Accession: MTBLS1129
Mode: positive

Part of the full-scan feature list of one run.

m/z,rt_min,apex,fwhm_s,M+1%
513.600,2.90,6.2e3,3,79
475.324,2.90,5.0e3,2,-
278.027,2.90,3.4e3,10,-
769.889,2.90,2.9e3,2,84
185.114,2.91,6.9e3,11,-
407.457,2.91,3.1e3,2,50
503.307,2.91,3.7e3,2,-
272.936,2.92,9.1e3,4,-
304.210,2.93,5.1e3,2,-
331.651,2.93,4.4e3,2,40
231.907,2.94,7.2e3,8,-
256.954,2.94,3.7e3,15,-
620.794,2.94,2.7e3,2,60
448.213,2.95,8.2e3,2,65
177.951,2.95,6.4e3,72,-
433.964,2.95,4.7e3,3,-
434.473,2.95,3.1e3,3,-
255.942,2.96,1.6e4,16,-
434.227,2.96,4.0e3,3,-
154.004,2.96,3.5e3,108,-
236.995,2.96,5.8e3,5,-
569.311,2.97,1.3e4,2,-
249.918,2.98,2.8e3,52,-
475.736,2.98,2.7e3,2,-
375.381,2.98,3.9e3,2,-
578.284,2.98,3.6e3,4,110
473.734,2.98,3.3e3,2,-
956.604,2.98,3.2e3,1,-
271.164,2.98,2.7e3,3,-
468.969,2.99,1.4e4,2,-
468.716,2.99,1.2e4,2,72
624.953,2.99,7.8e3,2,-
375.175,2.99,4.3e3,2,-
917.451,2.99,4.2e3,2,93
473.484,2.99,3.7e3,3,-
469.465,2.99,3.2e3,2,-
478.454,2.99,2.9e3,2,-
957.033,2.99,2.7e3,4,-
168.565,2.99,2.6e3,154,-
464.970,2.99,2.6e3,2,59
666.351,3.00,6.5e3,3,13
273.955,3.00,6.3e3,4,-
666.551,3.00,6.3e3,3,-
523.934,3.00,4.7e3,3,79
555.627,3.00,3.9e3,2,-
555.459,3.00,3.8e3,2,71
183.184,3.00,3.7e3,3,-
666.950,3.00,2.7e3,3,-
956.740,3.00,3.3e3,3,-
302.930,3.01,3.1e3,2,-
282.903,3.01,3.6e3,15,-
188.919,3.02,1.5e4,1,-
318.879,3.02,1.3e4,2,-
273.956,3.02,8.6e3,2,-
280.094,3.02,7.9e3,2,-
368.846,3.02,6.7e3,2,-
77.038,3.02,5.6e3,2,-
100.110,3.02,4.6e3,1,-
299.041,3.02,3.6e3,1,-
361.867,3.02,3.1e3,2,-
200.936,3.02,2.6e3,1,-
218.974,3.02,5.2e3,3,-
169.045,3.02,5.0e3,174,-
90.526,3.02,4.6e3,117,-
241.976,3.02,3.2e3,3,-
245.917,3.02,2.9e3,13,-
216.086,3.03,2.6e3,7,-
608.385,3.04,1.1e4,2,-
553.949,3.04,7.3e3,2,80
274.134,3.04,8.3e3,2,-
215.093,3.04,5.6e3,141,-
278.027,3.05,3.2e3,2,-
400.195,3.05,3.0e3,3,-
274.965,3.06,3.1e3,3,-
520.269,3.06,8.3e3,3,78
515.424,3.06,7.1e3,2,-
273.951,3.06,6.3e3,11,-
551.701,3.06,3.6e3,3,-
551.498,3.06,2.8e3,2,-
498.805,3.06,2.7e3,2,-
551.896,3.07,3.5e3,2,-
278.024,3.07,2.9e3,2,-
689.368,3.07,2.7e3,2,-
496.588,3.08,3.8e3,2,78
627.641,3.08,2.9e3,2,95
145.005,3.08,2.6e3,1,-
481.233,3.08,7.5e3,2,78
627.974,3.08,2.7e3,3,-
125.037,3.08,2.7e3,155,-
652.407,3.09,6.8e3,2,31
657.364,3.09,3.9e3,2,46
556.992,3.09,3.7e3,2,94
255.945,3.10,1.5e4,3,-
218.974,3.10,5.2e3,35,-
255.010,3.10,3.7e3,19,-
272.933,3.11,1.0e4,32,-
590.818,3.11,3.3e3,2,-
520.786,3.11,2.6e3,4,-
243.206,3.12,1.6e4,3,17
282.907,3.12,3.9e3,3,-
241.973,3.12,2.9e3,3,-
326.826,3.12,1.5e4,2,52
489.734,3.12,1.1e4,2,46
680.356,3.12,6.0e3,2,41
940.507,3.12,3.8e3,2,58
481.747,3.13,3.4e3,2,55
245.914,3.13,2.6e3,6,-
521.278,3.13,5.7e3,2,22
521.789,3.13,3.3e3,2,37
236.999,3.14,6.4e3,9,-
696.434,3.14,4.0e3,2,-
274.968,3.14,2.8e3,2,-
273.166,3.14,1.7e4,3,12
713.421,3.14,8.7e3,2,33
357.212,3.14,4.6e3,2,-
701.385,3.14,2.7e3,2,-
123.040,3.15,1.5e4,280,-
291.113,3.15,3.0e3,6,-
144.982,3.15,2.7e3,4,-
217.104,3.16,8.7e3,4,-
240.089,3.16,6.1e3,3,-
173.081,3.16,4.2e3,4,-
460.251,3.16,5.3e3,2,-
173.078,3.16,3.8e3,4,-
383.167,3.16,2.8e3,2,-
239.966,3.17,9.4e3,262,-
231.907,3.17,7.3e3,16,-
301.074,3.17,3.6e3,37,-
302.926,3.17,3.2e3,48,-
527.945,3.17,6.4e3,2,84
569.268,3.17,4.8e3,3,121
791.415,3.17,2.6e3,3,78
249.918,3.17,2.6e3,8,-
241.102,3.18,1.2e4,3,-
218.151,3.19,7.5e3,5,-
82.014,3.19,6.9e3,270,-
241.976,3.19,2.9e3,3,-
195.960,3.19,2.7e3,12,-
740.463,3.19,2.7e3,2,-
188.068,3.20,5.0e3,5,-
574.062,3.20,3.2e3,2,83
271.114,3.21,6.2e3,2,-
255.942,3.22,1.6e4,8,-
430.717,3.23,4.6e3,2,-
274.965,3.23,3.0e3,15,-
245.914,3.23,2.6e3,6,-
118.064,3.23,7.5e3,3,-
738.908,3.23,6.8e3,2,70
573.619,3.23,6.5e3,2,97
430.469,3.23,5.7e3,3,-
431.711,3.24,1.4e4,2,50
840.947,3.24,5.1e3,2,109
602.818,3.24,3.2e3,2,67
860.120,3.25,7.2e3,2,128
626.838,3.25,6.8e3,2,-
655.085,3.25,6.3e3,3,49
626.592,3.25,5.2e3,3,103
654.830,3.25,4.7e3,2,118
524.068,3.25,3.7e3,3,-
545.305,3.25,3.2e3,2,59
802.082,3.25,2.6e3,2,128
645.346,3.25,1.3e4,2,115
524.274,3.25,4.9e3,2,-
545.558,3.25,3.2e3,2,-
957.148,3.26,3.4e3,3,-
241.976,3.26,3.3e3,6,-
170.117,3.26,2.6e3,2,-
203.063,3.27,1.3e4,4,-
118.122,3.27,7.7e3,3,-
255.945,3.27,1.5e4,6,-
666.343,3.27,1.1e4,2,71
567.299,3.27,5.7e3,2,-
718.370,3.27,3.7e3,3,65
457.215,3.27,3.7e3,2,76
567.793,3.27,3.3e3,3,-
218.151,3.28,8.2e3,12,-
149.043,3.28,4.0e3,2,-
256.168,3.28,3.7e3,2,-
631.336,3.29,4.4e3,2,-
631.089,3.29,3.8e3,2,88
282.903,3.29,3.4e3,13,-
278.027,3.29,3.4e3,10,-
256.954,3.30,3.7e3,11,-
548.277,3.30,3.0e3,2,71
299.108,3.30,1.3e4,3,14
315.074,3.30,4.0e3,3,-
255.942,3.31,1.5e4,12,-
301.077,3.31,2.9e3,6,-
273.955,3.31,5.7e3,2,-
760.581,3.32,2.7e3,13,-
341.133,3.32,2.6e3,2,-
285.131,3.32,1.1e4,3,-
664.680,3.32,4.4e3,2,-
714.647,3.33,9.6e3,3,-
591.648,3.33,8.2e3,3,94
857.371,3.33,7.4e3,3,-
712.085,3.33,6.3e3,4,-
944.187,3.33,3.9e3,3,-
996.616,3.33,3.8e3,2,-
952.858,3.33,3.4e3,5,-
